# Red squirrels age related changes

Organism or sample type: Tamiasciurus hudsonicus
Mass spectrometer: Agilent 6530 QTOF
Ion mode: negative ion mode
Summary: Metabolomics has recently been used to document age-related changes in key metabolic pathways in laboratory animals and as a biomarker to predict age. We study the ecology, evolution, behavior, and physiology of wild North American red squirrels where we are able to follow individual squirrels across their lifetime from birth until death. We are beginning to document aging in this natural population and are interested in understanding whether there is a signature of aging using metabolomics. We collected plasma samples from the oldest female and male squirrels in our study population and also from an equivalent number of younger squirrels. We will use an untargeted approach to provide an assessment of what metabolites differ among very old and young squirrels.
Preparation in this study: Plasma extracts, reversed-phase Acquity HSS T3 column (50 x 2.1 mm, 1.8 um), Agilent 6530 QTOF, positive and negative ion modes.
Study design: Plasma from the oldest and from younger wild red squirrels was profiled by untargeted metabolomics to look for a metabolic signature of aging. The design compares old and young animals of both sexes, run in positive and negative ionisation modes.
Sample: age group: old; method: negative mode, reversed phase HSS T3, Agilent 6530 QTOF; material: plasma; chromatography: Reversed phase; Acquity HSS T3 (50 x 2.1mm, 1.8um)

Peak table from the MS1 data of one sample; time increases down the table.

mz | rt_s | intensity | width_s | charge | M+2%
834.532 | 1357 | 4.7e3 | 6 | 1 | 23
605.371 | 1357 | 1.8e3 | 3 | - | -
865.588 | 1357 | 1.8e3 | 3 | 1 | 48
626.323 | 1357 | 5.5e3 | 6 | 1 | 37
548.298 | 1357 | 3.1e3 | 3 | - | -
713.510 | 1357 | 1.9e3 | 2 | - | -
451.341 | 1358 | 6.6e3 | 7 | - | -
415.318 | 1358 | 4.9e3 | 2 | 1 | -
776.580 | 1358 | 2.8e3 | 5 | 1 | -
937.663 | 1358 | 2.5e3 | 3 | - | -
601.427 | 1358 | 2.3e3 | 3 | 1 | 35
450.300 | 1358 | 3.6e3 | 3 | - | -
483.311 | 1358 | 2.1e3 | 4 | - | -
987.675 | 1358 | 1.7e3 | 3 | 1 | -
464.315 | 1359 | 9.9e3 | 3 | 1 | -
542.339 | 1359 | 8.9e3 | 3 | 1 | -
331.228 | 1359 | 8.3e3 | 3 | - | -
313.173 | 1359 | 4.0e3 | 2 | - | -
620.357 | 1359 | 3.5e3 | 3 | - | -
808.585 | 1359 | 3.2e3 | 3 | 1 | -
299.226 | 1359 | 3.1e3 | 3 | - | -
174.956 | 1359 | 2.0e3 | 5 | - | -
367.245 | 1359 | 9.0e3 | 4 | - | -
381.260 | 1359 | 8.5e3 | 4 | 1 | 43
321.205 | 1359 | 6.2e3 | 4 | 1 | -
599.507 | 1359 | 3.6e3 | 4 | 1 | -
359.176 | 1359 | 3.4e3 | 3 | - | -
401.148 | 1359 | 3.3e3 | 4 | 1 | 39
426.170 | 1359 | 3.2e3 | 4 | - | -
585.491 | 1359 | 2.7e3 | 4 | 1 | -
461.325 | 1359 | 2.4e3 | 3 | - | -
730.395 | 1360 | 4.3e3 | 4 | 1 | 20
323.220 | 1360 | 2.6e3 | 4 | - | -
594.370 | 1360 | 2.5e3 | 2 | - | -
638.355 | 1360 | 2.4e3 | 4 | - | -
488.153 | 1360 | 2.2e3 | 4 | 1 | -
670.396 | 1360 | 1.9e3 | 3 | 1 | -
618.373 | 1360 | 1.8e3 | 3 | - | -
353.303 | 1360 | 1.7e3 | 4 | - | -
401.291 | 1360 | 6.2e3 | 3 | 1 | -
940.662 | 1360 | 5.3e3 | 3 | 1 | -
474.174 | 1360 | 5.0e3 | 4 | 1 | 11
892.570 | 1360 | 3.1e3 | 3 | - | -
325.273 | 1360 | 2.7e3 | 3 | - | -
449.149 | 1360 | 2.6e3 | 4 | - | -
913.586 | 1360 | 2.3e3 | 3 | 1 | 58
430.146 | 1360 | 2.1e3 | 5 | - | -
961.589 | 1361 | 6.5e3 | 3 | 1 | -
705.366 | 1361 | 5.3e3 | 2 | - | -
657.511 | 1361 | 3.9e3 | 2 | 1 | -
655.313 | 1361 | 2.7e3 | 5 | - | -
707.372 | 1361 | 2.5e3 | 2 | 1 | -
355.284 | 1361 | 3.4e3 | 4 | - | -
506.326 | 1361 | 2.1e3 | 3 | - | -
355.286 | 1362 | 3.0e3 | 3 | - | -
255.232 | 1362 | 2.1e3 | 3 | - | -
283.263 | 1362 | 2.0e3 | 3 | - | -
508.342 | 1363 | 8.2e3 | 5 | 1 | 8
587.506 | 1363 | 3.5e3 | 3 | 1 | -
309.204 | 1363 | 2.6e3 | 2 | - | -
573.487 | 1363 | 2.3e3 | 3 | 1 | -
287.223 | 1363 | 2.2e3 | 3 | - | -
291.233 | 1363 | 2.1e3 | 3 | - | -
561.335 | 1363 | 6.0e3 | 6 | - | -
548.298 | 1363 | 4.7e3 | 4 | 1 | -
500.188 | 1363 | 2.1e3 | 2 | - | -
850.598 | 1364 | 1.1e4 | 2 | 1 | -
659.508 | 1364 | 4.6e3 | 3 | 1 | -
476.186 | 1364 | 4.2e3 | 4 | - | -
395.222 | 1364 | 8.3e3 | 3 | 1 | 20
943.635 | 1364 | 7.5e3 | 2 | 1 | 77
653.456 | 1364 | 6.8e3 | 3 | - | -
403.159 | 1364 | 6.2e3 | 3 | 1 | -
734.422 | 1364 | 4.5e3 | 3 | 1 | -
969.647 | 1364 | 4.2e3 | 2 | 1 | -
968.644 | 1364 | 4.1e3 | 3 | - | -
967.633 | 1364 | 4.0e3 | 3 | - | -
299.259 | 1364 | 4.0e3 | 2 | - | -
626.323 | 1364 | 3.8e3 | 3 | - | -
666.398 | 1365 | 1.2e4 | 3 | 1 | 21
919.633 | 1365 | 9.7e3 | 3 | - | -
710.422 | 1365 | 9.4e3 | 3 | 1 | 23
870.584 | 1365 | 9.1e3 | 3 | 1 | 14
361.192 | 1365 | 6.1e3 | 2 | 1 | -
685.401 | 1365 | 3.5e3 | 2 | - | -
922.647 | 1365 | 3.4e3 | 4 | - | -
691.405 | 1365 | 2.9e3 | 2 | - | -
365.209 | 1365 | 2.4e3 | 3 | - | -
364.211 | 1365 | 2.2e3 | 3 | - | -
697.439 | 1365 | 2.2e3 | 2 | - | -
920.647 | 1365 | 9.6e3 | 4 | - | -
700.400 | 1365 | 5.9e3 | 4 | 1 | 27
673.442 | 1365 | 5.0e3 | 3 | 1 | -
439.342 | 1365 | 4.2e3 | 6 | 1 | -
422.134 | 1365 | 3.7e3 | 4 | - | -
179.056 | 1365 | 3.3e3 | 5 | - | -
439.207 | 1365 | 2.9e3 | 4 | - | -
852.612 | 1365 | 2.5e3 | 2 | 1 | -
907.676 | 1365 | 2.4e3 | 3 | 1 | -
938.583 | 1365 | 2.0e3 | 4 | 1 | -
862.556 | 1365 | 1.9e3 | 8 | - | -
682.394 | 1365 | 1.7e3 | 4 | - | -
924.637 | 1365 | 1.7e3 | 5 | 1 | -
901.650 | 1365 | 1.7e3 | 2 | - | -
415.208 | 1366 | 1.2e4 | 5 | 1 | -
369.242 | 1366 | 1.1e4 | 3 | 1 | -
440.078 | 1366 | 8.0e3 | 2 | - | -
883.676 | 1366 | 7.6e3 | 3 | 1 | 27
661.399 | 1366 | 7.6e3 | 5 | - | -
442.073 | 1366 | 6.7e3 | 2 | - | -
431.316 | 1366 | 6.6e3 | 3 | 1 | -
379.270 | 1366 | 6.5e3 | 9 | - | -
466.167 | 1366 | 5.9e3 | 7 | 1 | -
436.126 | 1366 | 5.1e3 | 3 | - | -
459.296 | 1366 | 4.8e3 | 4 | 1 | -
455.335 | 1366 | 4.8e3 | 5 | - | -
663.398 | 1366 | 4.4e3 | 5 | 1 | 37
442.155 | 1366 | 4.2e3 | 3 | - | -
191.860 | 1366 | 4.2e3 | 2 | - | -
877.659 | 1366 | 3.8e3 | 3 | 1 | -
153.868 | 1366 | 3.7e3 | 3 | - | -
193.857 | 1366 | 3.5e3 | 2 | - | -
424.154 | 1366 | 3.5e3 | 4 | - | -
419.316 | 1366 | 3.4e3 | 4 | 1 | -
453.345 | 1366 | 3.4e3 | 3 | - | -
215.033 | 1366 | 3.2e3 | 3 | - | -
885.556 | 1366 | 2.9e3 | 5 | - | -
396.143 | 1366 | 2.9e3 | 2 | - | -
910.619 | 1366 | 2.6e3 | 3 | 1 | -
444.070 | 1366 | 2.3e3 | 2 | - | -
963.623 | 1366 | 2.2e3 | 4 | - | -
491.343 | 1366 | 2.0e3 | 4 | - | -
414.130 | 1366 | 1.9e3 | 3 | - | -
746.437 | 1366 | 1.9e3 | 4 | - | -
434.334 | 1366 | 1.8e3 | 10 | - | -
425.159 | 1366 | 1.8e3 | 4 | - | -
934.634 | 1366 | 1.7e3 | 4 | - | -
455.241 | 1366 | 6.2e3 | 3 | 1 | -
658.391 | 1366 | 5.6e3 | 3 | - | -
689.470 | 1366 | 4.5e3 | 2 | - | -
694.429 | 1366 | 4.0e3 | 4 | 1 | 34
659.398 | 1366 | 3.9e3 | 4 | 1 | -
717.432 | 1366 | 3.7e3 | 4 | 1 | -
951.663 | 1366 | 3.2e3 | 3 | 1 | -
639.417 | 1366 | 3.1e3 | 4 | - | -
456.142 | 1366 | 3.1e3 | 3 | - | -
750.401 | 1366 | 2.6e3 | 3 | 1 | 62
155.865 | 1366 | 2.4e3 | 3 | - | -
444.155 | 1366 | 2.0e3 | 4 | - | -
676.399 | 1366 | 1.9e3 | 3 | 1 | 50
732.421 | 1366 | 1.8e3 | 4 | 1 | -
680.386 | 1366 | 1.8e3 | 3 | - | -
936.634 | 1366 | 1.7e3 | 2 | - | -
405.107 | 1366 | 1.7e3 | 3 | - | -
424.230 | 1366 | 1.7e3 | 2 | - | -
407.169 | 1366 | 1.7e3 | 4 | - | -
405.178 | 1367 | 4.0e3 | 3 | - | -
708.440 | 1367 | 3.6e3 | 4 | 1 | -
640.403 | 1367 | 3.1e3 | 3 | - | -
433.171 | 1367 | 2.3e3 | 6 | - | -
377.163 | 1367 | 2.1e3 | 5 | - | -
407.108 | 1367 | 2.0e3 | 4 | - | -
445.210 | 1367 | 1.9e3 | 5 | - | -
453.356 | 1367 | 2.6e3 | 5 | - | -
394.182 | 1367 | 2.0e3 | 5 | - | -
816.614 | 1368 | 9.6e3 | 3 | 1 | 17
409.188 | 1368 | 3.7e3 | 4 | - | -
651.374 | 1368 | 4.5e3 | 6 | - | -
829.655 | 1369 | 6.6e3 | 3 | 1 | 48
613.517 | 1369 | 4.1e3 | 3 | - | -
417.138 | 1369 | 3.9e3 | 5 | 1 | 59
674.423 | 1369 | 3.7e3 | 3 | - | -
408.163 | 1369 | 3.6e3 | 7 | - | -
335.221 | 1369 | 3.0e3 | 4 | - | -
483.195 | 1369 | 2.5e3 | 6 | - | -
495.331 | 1369 | 1.9e3 | 5 | - | -
925.630 | 1369 | 1.9e3 | 3 | 1 | -
454.184 | 1369 | 1.7e3 | 6 | - | -
427.164 | 1369 | 7.1e3 | 4 | - | -
355.322 | 1369 | 4.0e3 | 3 | 1 | -
440.186 | 1369 | 2.2e3 | 4 | - | -
552.368 | 1370 | 6.1e3 | 3 | 1 | -
532.303 | 1370 | 5.0e3 | 3 | - | -
522.276 | 1370 | 2.1e3 | 3 | - | -
540.332 | 1370 | 2.0e3 | 6 | - | -
299.258 | 1370 | 4.5e3 | 3 | - | -
668.325 | 1370 | 2.1e3 | 5 | - | -
415.319 | 1370 | 2.0e3 | 4 | - | -
650.370 | 1371 | 1.0e4 | 5 | - | -
494.326 | 1371 | 6.3e3 | 5 | - | -
433.332 | 1371 | 5.5e3 | 9 | - | -
662.418 | 1371 | 3.5e3 | 3 | - | -
718.357 | 1371 | 3.5e3 | 3 | - | -
508.276 | 1371 | 2.4e3 | 4 | - | -
192.930 | 1371 | 2.0e3 | 3 | - | -
491.359 | 1371 | 2.0e3 | 4 | - | -
654.319 | 1371 | 1.9e3 | 3 | - | -
353.306 | 1371 | 1.8e3 | 3 | - | -
792.612 | 1372 | 3.5e3 | 2 | - | -
393.137 | 1372 | 3.1e3 | 3 | - | -
